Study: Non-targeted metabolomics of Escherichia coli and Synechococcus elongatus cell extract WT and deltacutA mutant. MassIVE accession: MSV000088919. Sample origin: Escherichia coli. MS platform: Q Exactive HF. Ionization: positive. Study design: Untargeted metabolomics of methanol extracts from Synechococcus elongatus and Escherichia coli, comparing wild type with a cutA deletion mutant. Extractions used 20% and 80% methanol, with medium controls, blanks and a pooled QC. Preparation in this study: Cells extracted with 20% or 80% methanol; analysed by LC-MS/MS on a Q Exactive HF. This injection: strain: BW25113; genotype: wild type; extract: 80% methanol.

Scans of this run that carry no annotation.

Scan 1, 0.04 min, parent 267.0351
73.0473 100
91.0577 88
114.0734 5
211.0267 6
225.0423 6
227.0223 12
229.0012 35
247.0123 4
248.9880 5
251.0047 9
252.9831 26
265.0195 23
267.0348 20

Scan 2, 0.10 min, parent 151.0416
58.0575 24
66.0451 28
69.0574 28
73.0479 28
75.0264 34
75.0444 27
84.0094 31
95.0859 53
100.9359 69
109.0646 49
109.1011 33
151.0418 100

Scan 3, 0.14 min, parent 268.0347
71.0059 14
73.0473 100
74.0473 22
74.0513 13
91.0577 78
92.0576 13
92.0623 10
212.0268 8
226.0425 6
227.0224 6
228.0227 11
229.0016 16
230.0012 32
249.9902 6
252.0051 11
253.9833 39
266.0192 28
268.0357 29

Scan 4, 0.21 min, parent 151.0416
75.0440 50
81.0702 61
91.0579 50
93.0545 59
95.0860 64
100.9358 84
105.0703 44
109.0653 37
109.1015 42
151.0417 100

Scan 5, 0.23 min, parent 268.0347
71.0057 14
73.0473 100
74.0466 23
74.0510 14
91.0577 94
92.0577 18
212.0285 8
226.0434 9
227.0221 4
228.0230 8
229.0010 20
230.0013 35
248.0126 5
249.9904 6
252.0050 11
253.9833 30
266.0197 32
268.0356 28

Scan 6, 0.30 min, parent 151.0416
75.0443 35
77.0234 29
95.0855 50
100.9359 94
109.0641 43
109.1010 98
110.0799 44
151.0415 100

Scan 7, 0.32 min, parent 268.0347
71.0052 11
71.0102 6
73.0473 100
74.0467 21
74.0507 13
91.0578 90
92.0572 18
212.0257 5
224.2465 5
226.0443 7
228.0215 10
229.0013 19
230.0013 37
248.0119 6
252.0055 9
253.9834 31
266.0196 24
268.0354 26

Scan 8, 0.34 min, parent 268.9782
73.0473 7
91.0578 7
131.0015 3
149.0128 6
177.0076 8
224.2404 4
230.9977 3
244.2601 3
268.9750 100

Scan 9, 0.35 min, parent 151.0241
50.9656 26
81.0701 39
84.9967 26
95.0859 32
109.0649 36
123.0808 34
133.0342 100
136.0993 25
151.0237 88

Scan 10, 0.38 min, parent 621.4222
57.0708 5
74.0969 100
129.8484 4
147.1855 12
183.1626 49
185.1588 9
216.8663 30
216.8923 7
269.8874 4
303.3119 8
303.3459 6
431.3544 4

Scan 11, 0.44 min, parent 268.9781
73.0473 2
128.8993 2
177.0072 2
224.2453 2
245.1344 2
248.0641 2
268.9775 100

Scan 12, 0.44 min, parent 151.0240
81.0705 44
91.9034 27
95.0496 25
95.0857 78
103.0237 34
105.0703 31
109.0649 35
123.0806 31
133.0348 100
151.0238 58

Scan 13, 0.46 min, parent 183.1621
57.0706 8
74.0970 100
90.9035 8
108.9140 7
116.9658 5
120.9139 8
126.9243 5
134.9300 6
138.9244 8
146.9743 5
152.9406 9
164.9844 20

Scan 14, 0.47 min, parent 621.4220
74.0970 100
147.1861 8
183.1623 48
185.1595 10
377.7026 4

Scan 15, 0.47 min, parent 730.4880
74.0970 100
89.8969 4
147.1851 19
183.1622 77
185.1585 18
216.8510 9
216.8766 30
303.3345 12
637.1263 6

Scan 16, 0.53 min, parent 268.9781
73.0473 2
93.0322 2
93.0789 1
131.0010 2
177.0061 2
194.0354 2
268.9771 100

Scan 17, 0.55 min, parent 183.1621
57.0705 8
74.0969 100
90.9036 7
108.9137 6
116.9663 6
120.9143 9
138.9240 6
146.9735 6
152.9397 10
164.9844 19

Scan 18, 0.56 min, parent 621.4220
74.0969 100
147.1859 12
147.8458 4
183.1618 53
185.1591 12
216.7564 30
303.3394 6

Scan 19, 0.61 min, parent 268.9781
149.0120 3
177.0066 2
220.2417 3
223.0662 2
268.9773 100

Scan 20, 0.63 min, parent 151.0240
95.0492 24
109.0651 47
131.9529 29
133.0347 78
151.0242 100

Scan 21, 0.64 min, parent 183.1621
57.0705 9
74.0969 100
90.9037 7
108.9141 6
116.9656 6
120.9137 8
134.9289 5
138.9242 8
146.9740 6
152.9400 9
164.9843 20
170.9766 4

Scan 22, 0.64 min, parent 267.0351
62.8995 11
73.0472 100
91.0577 99
224.2582 16
227.0232 13
229.0013 27
240.9440 15
247.0109 12
248.9896 12
251.0039 13
252.9834 30
265.0196 18
267.0313 23

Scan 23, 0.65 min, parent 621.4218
74.0969 100
147.1850 9
183.1620 56
185.1589 15
361.7867 4
384.3411 5
431.6692 5

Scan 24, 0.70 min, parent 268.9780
69.0674 1
73.0473 2
91.0579 2
149.0118 3
268.9774 100

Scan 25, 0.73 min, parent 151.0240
56.9008 21
81.0701 30
85.1160 21
95.0860 30
95.9507 24
103.0244 24
109.9035 21
123.0803 30
133.0345 82
151.0240 100

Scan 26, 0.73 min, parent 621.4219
74.0969 100
147.1854 11
183.1621 49
185.1598 17
303.3277 5
498.4480 4

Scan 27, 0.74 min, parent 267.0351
63.0774 9
73.0473 100
91.0576 85
96.9488 9
198.9544 10
223.0924 13
229.0021 31
240.9457 15
252.9836 21
265.0197 21
267.0328 15

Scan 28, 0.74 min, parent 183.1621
57.0705 9
74.0969 100
90.9035 8
108.9141 7
116.9656 5
120.9137 9
126.9244 4
138.9242 7
146.9735 6
152.9399 9
164.9845 19
170.9759 4

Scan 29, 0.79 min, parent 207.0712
85.0139 5
103.0243 15
115.0242 10
121.0344 5
129.0394 4
133.0345 100
151.0449 35
156.0501 5
159.0501 48
171.0503 8
177.0606 25
189.0605 9
207.0711 80

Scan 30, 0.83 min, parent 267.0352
73.0474 57
91.0578 49
110.0711 10
112.8957 30
114.8932 100
198.9881 22
229.0009 23
252.9830 12
265.0188 10
267.0323 18

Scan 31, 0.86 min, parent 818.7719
106.9508 25
122.9246 100
174.9378 12
190.9118 20
242.9252 32
258.8990 42
274.8739 11

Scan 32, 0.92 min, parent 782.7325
106.9511 6
122.9246 100
190.9117 14
206.8857 8
220.9258 8
231.9378 5
258.8982 17
274.8720 20

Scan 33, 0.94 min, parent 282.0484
56.0501 20
56.9294 11
73.0474 36
79.9914 11
91.0578 35
102.0552 43
164.9302 18
166.0684 60
214.0062 41
220.1884 35
222.9980 19
235.9414 20
253.9511 41
266.0195 23
267.9996 100
282.0514 46

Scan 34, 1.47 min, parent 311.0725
56.0500 5
66.0103 5
88.0220 76
118.0324 29
130.0560 5
134.0270 100
136.0424 13
160.0425 15
216.9851 38
303.3188 10

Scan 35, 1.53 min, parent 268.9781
88.0614 2
136.0613 7
137.0646 5
177.0067 4
217.1120 13
268.9772 100

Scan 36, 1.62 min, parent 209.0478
70.0658 31
107.0550 15
123.0234 61
135.0230 100
153.0335 33
161.0377 18
173.0384 39
185.0736 16
192.9822 19
194.9970 15
203.9382 56
207.0325 30
209.0446 23

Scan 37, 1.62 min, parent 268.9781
73.0469 3
136.0614 11
137.0646 9
142.1858 3
149.0113 3
177.0064 5
268.9769 100

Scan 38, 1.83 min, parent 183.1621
57.0706 9
74.0970 100
108.9143 5
113.9637 4
116.9660 5
152.9404 6
164.9849 15

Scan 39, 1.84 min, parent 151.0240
80.9374 15
91.0199 16
98.9846 100
121.0356 16
122.9842 49
133.0345 68
151.0239 86

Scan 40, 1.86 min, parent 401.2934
53.0755 5
65.0902 5
70.8960 5
74.0969 100
151.9699 6
183.1621 11
355.2159 5
396.9173 6

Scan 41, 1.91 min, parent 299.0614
73.0473 7
84.0443 5
145.0351 5
212.7857 5
217.1155 7
217.1407 20
266.9992 4
281.0486 6
283.0288 23
285.0287 7
299.0611 100

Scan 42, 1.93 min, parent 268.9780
66.3845 2
68.1239 2
69.3241 3
82.1627 2
136.0611 3
224.5469 2
268.9771 100

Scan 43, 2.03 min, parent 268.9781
91.0580 3
149.0115 4
156.9977 5
168.9962 3
195.0158 3
221.0564 5
221.0788 3
268.9771 100

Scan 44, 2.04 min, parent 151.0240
91.9041 23
95.0857 26
98.9843 90
122.9839 50
133.0347 100
133.0678 20
149.1333 22
151.0238 89

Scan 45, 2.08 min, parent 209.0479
123.0231 63
127.9483 8
135.0231 100
153.0338 29
161.0390 16
173.0383 28
185.9281 20
194.9952 12
203.9384 44

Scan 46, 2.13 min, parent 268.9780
70.2779 2
73.5226 2
75.1303 2
77.7521 2
167.3384 2
225.0433 2
253.9525 3
268.9771 100

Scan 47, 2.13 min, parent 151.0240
95.0858 15
98.9842 48
122.9842 23
133.0347 31
151.0237 100

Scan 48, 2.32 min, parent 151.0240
98.9844 65
103.0241 35
122.9846 39
130.9951 26
133.0347 90
151.0240 100

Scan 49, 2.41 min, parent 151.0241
57.9566 23
89.9017 23
98.9844 68
105.0700 28
122.9844 44
133.0342 72
151.0238 100

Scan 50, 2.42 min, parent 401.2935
74.0970 100
183.1623 12
218.0305 11
303.3232 4

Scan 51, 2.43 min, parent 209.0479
59.0191 10
123.0237 44
135.0230 100
153.0337 19
161.0381 8
168.9419 8
173.0391 28
185.9270 20
203.9377 37
207.0335 11

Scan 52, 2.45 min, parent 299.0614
109.8702 3
159.1185 3
161.8611 4
220.0321 3
268.9962 4
281.0525 5
283.0287 20
285.0304 4
299.0614 100

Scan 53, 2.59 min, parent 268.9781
91.0573 2
131.0009 2
209.9976 2
268.9774 100

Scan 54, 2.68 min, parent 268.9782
50.5916 2
58.5142 2
66.8251 3
67.3114 2
91.0576 3
144.9754 2
145.4780 3
224.3055 3
268.9772 100

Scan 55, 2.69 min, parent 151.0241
63.8989 26
95.0858 36
98.9846 67
105.0699 39
122.9846 46
133.0342 100
151.0237 84

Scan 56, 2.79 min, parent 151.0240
75.0266 27
98.9849 27
103.0243 40
109.0650 38
122.9846 30
133.0347 98
151.0240 100

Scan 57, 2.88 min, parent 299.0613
91.0574 5
156.8612 5
218.2187 9
249.7979 5
283.0287 20
285.0290 8
299.0613 100

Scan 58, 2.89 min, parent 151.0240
57.9889 29
95.0859 42
98.9844 59
103.0247 36
109.0653 36
123.0808 26
133.0347 86
145.1261 28
151.0242 100

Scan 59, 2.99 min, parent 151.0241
81.0704 28
98.9845 57
133.0345 100
151.0240 87

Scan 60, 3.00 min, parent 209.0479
123.0236 61
135.0231 100
153.0333 32
161.0397 17
173.0389 22
185.9276 21
203.9394 44
207.0327 9
